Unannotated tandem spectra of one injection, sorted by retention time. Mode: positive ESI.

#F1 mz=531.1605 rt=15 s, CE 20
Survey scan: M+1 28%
**MAJOR, 15-100%** 531.1593
**MINOR, 0-15%** 141.9130 173.0932 248.0397 305.0793 307.0981 513.1343 514.1219

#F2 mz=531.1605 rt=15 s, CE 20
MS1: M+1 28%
**MAJOR, 15-100%** 531.1606
**MINOR, 0-15%** 102.1322 139.9070 154.0561 169.0429 191.0800 280.9381 379.1332 473.0125 513.1251

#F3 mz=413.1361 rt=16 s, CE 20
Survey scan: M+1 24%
**MAJOR, 15-100%** 137.0582 153.0490 153.0593 179.0731 192.0795
**MINOR, 0-15%** 117.0626 117.0761 122.0366 127.0557 133.0651 137.0304 138.0231 138.0364 138.0652 141.0584 143.0401 147.0436 147.0835 160.0518 163.0841 165.0694 175.0794 177.0940 179.2279 180.0795 183.0628 185.0956 200.0875 203.1156 203.1397 205.0922 215.1074 217.0330 217.1056 233.1176 411.1434

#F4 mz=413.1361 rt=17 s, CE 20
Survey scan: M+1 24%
**MAJOR, 15-100%** 137.0599 153.0551 179.0734
**MINOR, 0-15%** 102.9014 103.0556 116.1029 119.0486 129.0688 131.0494 133.0585 133.0678 135.0465 137.0988 143.0471 144.0511 145.0639 147.0468 163.0742 163.0845 163.1412 167.0683 177.0934 183.0851 185.1037 193.0798 201.0936 213.0774 215.1010 215.1080 217.1234 277.1866

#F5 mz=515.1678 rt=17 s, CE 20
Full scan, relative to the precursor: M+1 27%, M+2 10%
**MAJOR, 15-100%** 515.1608
**MINOR, 0-15%** 137.0617 167.0774 174.0916 179.0722 211.0737 299.1959 303.1226 313.1459 317.1247 456.0631 485.1583 500.3819 512.0494 512.8362

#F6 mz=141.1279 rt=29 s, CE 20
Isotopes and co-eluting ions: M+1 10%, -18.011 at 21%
**MAJOR, 15-100%** 124.1198 127.0541

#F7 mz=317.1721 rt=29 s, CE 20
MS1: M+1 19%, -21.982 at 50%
**MAJOR, 15-100%** 103.0557 131.0344 131.0471 137.0610 138.0563 139.0639 151.0732 155.0932 175.0748 177.0615 178.1313 179.0640 179.0781 180.0692 194.0973 211.1059 215.1065 259.1722
**MINOR, 0-15%** 122.0354 145.0612 192.0721

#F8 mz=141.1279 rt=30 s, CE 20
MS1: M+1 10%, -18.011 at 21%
**MAJOR, 15-100%** 115.0559 117.0676

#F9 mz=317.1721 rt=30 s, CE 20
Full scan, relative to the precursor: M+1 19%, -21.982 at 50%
**MAJOR, 15-100%** 119.0438 137.0556 138.0594 179.0678 179.0849 180.0643 317.1763
**MINOR, 0-15%** 111.0657 121.0657 128.0543 131.0520 137.1291 146.0250 157.1073 171.0708 184.0849 185.0928 221.1447

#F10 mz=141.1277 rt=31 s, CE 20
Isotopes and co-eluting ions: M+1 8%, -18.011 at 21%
**MAJOR, 15-100%** 123.1277 127.0604

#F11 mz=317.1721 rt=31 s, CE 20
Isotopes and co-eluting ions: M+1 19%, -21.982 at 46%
**MAJOR, 15-100%** 115.0592 137.0635 164.0494 179.0650
**MINOR, 0-15%** 103.0528 117.0675 123.1193 127.1141 136.1226 137.0482 141.0783 157.0999 163.0715 187.1154 188.0599 202.1023 259.1635 317.1685

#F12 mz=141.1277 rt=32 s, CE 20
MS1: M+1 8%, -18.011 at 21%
**MAJOR, 15-100%** 117.0775

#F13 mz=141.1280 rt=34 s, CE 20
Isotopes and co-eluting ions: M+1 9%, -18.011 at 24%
**MAJOR, 15-100%** 115.0505 115.0610

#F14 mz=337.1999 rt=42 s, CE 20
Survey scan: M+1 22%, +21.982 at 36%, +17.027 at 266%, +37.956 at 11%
**MAJOR, 15-100%** 137.0603
**MINOR, 0-15%** 122.0376 138.0641

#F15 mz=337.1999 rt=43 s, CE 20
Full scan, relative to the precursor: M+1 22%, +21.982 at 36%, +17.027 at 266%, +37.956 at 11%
**MAJOR, 15-100%** 137.0604
**MINOR, 0-15%** 122.0369 131.0511 138.0631

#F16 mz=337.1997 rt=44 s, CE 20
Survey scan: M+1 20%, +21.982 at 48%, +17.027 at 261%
**MAJOR, 15-100%** 137.0605
**MINOR, 0-15%** 122.0366 138.0649

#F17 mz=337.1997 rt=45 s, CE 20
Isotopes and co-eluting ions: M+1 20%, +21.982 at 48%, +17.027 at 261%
**MAJOR, 15-100%** 137.0598
**MINOR, 0-15%** 122.0366 138.0637

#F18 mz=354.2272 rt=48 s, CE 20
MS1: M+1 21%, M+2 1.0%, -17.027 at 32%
**MAJOR, 15-100%** 137.0617 151.0763
**MINOR, 0-15%** 117.0663 121.0625 122.0399 138.0624 146.0755 152.0767 152.0851 162.0704 177.0832 177.0961 178.0950 179.0707 179.0793 191.1048

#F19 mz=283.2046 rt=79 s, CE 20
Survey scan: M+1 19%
**MAJOR, 15-100%** 105.0681 107.0881 119.0838 122.0376 128.0638 129.0658 131.0451 131.0737 131.0819 131.0889 133.1024 135.1115 141.0722 142.0827 145.0964 145.1099 147.0819 149.1294 150.1315 155.0798 157.1045 159.0810 165.0700 168.0907 169.1028 171.1178 173.0974 180.0928 183.1106 183.1174 185.1284 186.1050 199.1423 213.1337 213.1705 227.1844

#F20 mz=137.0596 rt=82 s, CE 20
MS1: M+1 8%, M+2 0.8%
**MAJOR, 15-100%** 122.0370 137.0598

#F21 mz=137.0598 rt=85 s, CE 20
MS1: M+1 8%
**MAJOR, 15-100%** 122.0334 137.0558

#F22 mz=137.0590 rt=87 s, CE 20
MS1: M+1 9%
**MAJOR, 15-100%** 137.0525 137.0608

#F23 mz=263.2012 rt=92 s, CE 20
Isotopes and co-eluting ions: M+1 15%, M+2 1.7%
**MAJOR, 15-100%** 137.0621
**MINOR, 0-15%** 122.0361 131.0941 138.0630

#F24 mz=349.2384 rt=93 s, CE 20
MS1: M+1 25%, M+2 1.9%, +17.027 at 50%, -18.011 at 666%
**MAJOR, 15-100%** 137.0605
**MINOR, 0-15%** 119.0461 122.0352 122.0425 131.0531 138.0642 145.0268 146.0389 177.0606 177.0814 177.1047 179.0730

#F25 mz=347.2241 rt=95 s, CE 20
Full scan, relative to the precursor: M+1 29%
**MAJOR, 15-100%** 137.0618 145.0295 176.0838 177.0568 191.1004 191.1103
**MINOR, 0-15%** 117.0316 117.0370 122.0388 138.0631 146.0655 149.0602 151.0746 155.1440 160.0875 175.0797 177.0925 178.0577 179.0785 180.0863 191.1229

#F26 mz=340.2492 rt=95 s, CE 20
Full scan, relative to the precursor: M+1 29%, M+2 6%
**MAJOR, 15-100%** 137.0627 164.1087
**MINOR, 0-15%** 122.0385 123.0412 124.0743 138.0669 189.1582

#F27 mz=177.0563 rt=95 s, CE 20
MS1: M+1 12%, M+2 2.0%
**MAJOR, 15-100%** 115.0471 115.0577 117.0327 117.0689 117.0775 118.0403 137.0534 137.0673 145.0427 145.0605
**MINOR, 0-15%** 106.0466 107.0657 108.0597 116.0631 119.0482 125.1064 145.0321 145.0678 146.0657 147.0491 149.0670

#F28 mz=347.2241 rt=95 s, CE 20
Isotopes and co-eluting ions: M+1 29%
**MAJOR, 15-100%** 137.0516 137.0626 145.0314 177.0551
**MINOR, 0-15%** 106.0412 109.1018 117.0318 117.0382 118.0387 122.0377 122.0439 138.0548 138.0625 145.0203 149.0657 155.1398 160.0943 160.1181 162.0690 176.0826 177.0910 179.0691 189.0923 191.1100

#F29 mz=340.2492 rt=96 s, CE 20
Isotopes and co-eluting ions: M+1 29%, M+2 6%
**MAJOR, 15-100%** 137.0614
**MINOR, 0-15%** 105.0719 109.1042 118.0679 124.0787 133.0666 138.0619 143.0967 151.0768 152.0671 153.0611 162.0986 163.1457 175.0773 185.0890 188.1017

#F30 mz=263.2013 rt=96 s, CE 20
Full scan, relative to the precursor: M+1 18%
**MAJOR, 15-100%** 122.0395 137.0620
**MINOR, 0-15%** 107.0478 109.0550 110.0665 122.0328 123.0265 133.0661 137.0391 138.0647 139.0673 223.0730

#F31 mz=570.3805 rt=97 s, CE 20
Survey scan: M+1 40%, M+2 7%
**MAJOR, 15-100%** 137.0611 140.1454 276.1958 570.3827
**MINOR, 0-15%** 126.1287 138.0655 277.2033 453.2632 470.2851 471.2850 552.3752

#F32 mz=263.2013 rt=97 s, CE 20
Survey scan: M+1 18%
**MAJOR, 15-100%** 137.0615
**MINOR, 0-15%** 122.0403 133.0645 137.0405 138.0571 138.0670 139.0714 143.9710 144.0758 147.0771 151.0800 157.1100 233.1220

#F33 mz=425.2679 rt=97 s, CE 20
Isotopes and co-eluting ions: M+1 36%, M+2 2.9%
**MAJOR, 15-100%** 107.0865 109.1043 135.1158 135.1232 137.0484 137.0597 145.0264 159.1118 177.1321 178.1376 195.0825 195.1370 198.1399 207.1397 257.1978 275.2028 425.2670
**MINOR, 0-15%** 108.0591 119.0706 119.0851 122.0732 135.0328 135.0844 149.1378 153.0761 156.0970 161.1000 172.0865 173.1339 181.1288 209.1688 215.1457 233.1454 258.1736 369.2108 408.2136

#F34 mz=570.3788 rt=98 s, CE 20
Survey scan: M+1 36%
**MAJOR, 15-100%** 137.0609 140.1442 276.1948 277.2056 570.3829
**MINOR, 0-15%** 126.1304 138.0645 178.0863 179.0784 188.2117 552.3799

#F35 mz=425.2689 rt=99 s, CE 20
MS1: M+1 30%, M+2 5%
**MAJOR, 15-100%** 135.1192 137.0609 257.1880
**MINOR, 0-15%** 105.0672 117.0316 121.0936 123.0851 131.0916 135.1080 137.0543 143.0832 147.0852 148.1187 159.1186 160.1275 161.1306 167.0883 171.1231 173.1342 176.1510 177.0508 177.1298 187.1309 192.1444 197.1329 207.1362 207.1498 215.1437 216.1603 229.1360 245.1284 258.1968 270.2195 275.2084 276.1916 314.1893

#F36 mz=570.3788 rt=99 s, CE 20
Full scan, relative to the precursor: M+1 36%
**MAJOR, 15-100%** 137.0618 140.1463 276.1971 570.3834
**MINOR, 0-15%** 126.1276 138.0633 138.0701 139.0677 141.1521 178.0888 181.1613 259.1638 273.1070 277.2057 284.9865 294.1986 470.2893 471.3013 552.3624 552.3846

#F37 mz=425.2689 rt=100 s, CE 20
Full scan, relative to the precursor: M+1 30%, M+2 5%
**MAJOR, 15-100%** 121.0673 129.0773 135.1145 135.1214 137.0529 137.0618 137.0704 138.0635 141.0908 145.0615 171.0815 175.1102 175.1904 177.0486 195.1449 200.1138 215.1398 257.1888 308.2266 425.2664
**MINOR, 0-15%** 108.0943 137.1227 137.1367 144.0870 146.0976 149.1362 159.0838 159.1160 178.0679 184.1223 187.1127 209.1355 209.1511 224.0829 242.1867 257.1612

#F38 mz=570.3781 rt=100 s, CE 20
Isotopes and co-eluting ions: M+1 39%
**MAJOR, 15-100%** 137.0630 140.1468 276.1985 277.2003 470.2779 570.3807
**MINOR, 0-15%** 137.0507 138.0663 141.1505 163.0746 163.1379 175.0761 261.1704 269.1181 276.1495 311.1246 316.1315 318.2233 347.0599

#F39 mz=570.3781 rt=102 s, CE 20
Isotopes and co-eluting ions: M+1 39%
**MAJOR, 15-100%** 137.0624 276.1895 276.2014 470.2896
**MINOR, 0-15%** 138.0632 139.0693 140.1386 141.1538 145.0957 159.0753 168.1366 168.1626 177.0542 178.0803 179.7944 261.1300 276.1729 276.2334 277.1902 278.2037 296.0080 311.1321 386.2378 423.2646 453.2524 454.2640 489.2710 511.2795 554.3109 570.3848

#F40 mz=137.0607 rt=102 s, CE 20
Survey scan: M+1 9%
**MAJOR, 15-100%** 122.0435

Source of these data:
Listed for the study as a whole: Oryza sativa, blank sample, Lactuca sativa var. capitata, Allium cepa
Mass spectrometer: Waters Xevo G2 Q-Tof
Sample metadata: organism: Zingiber officinale; tissue: rhizome
Title: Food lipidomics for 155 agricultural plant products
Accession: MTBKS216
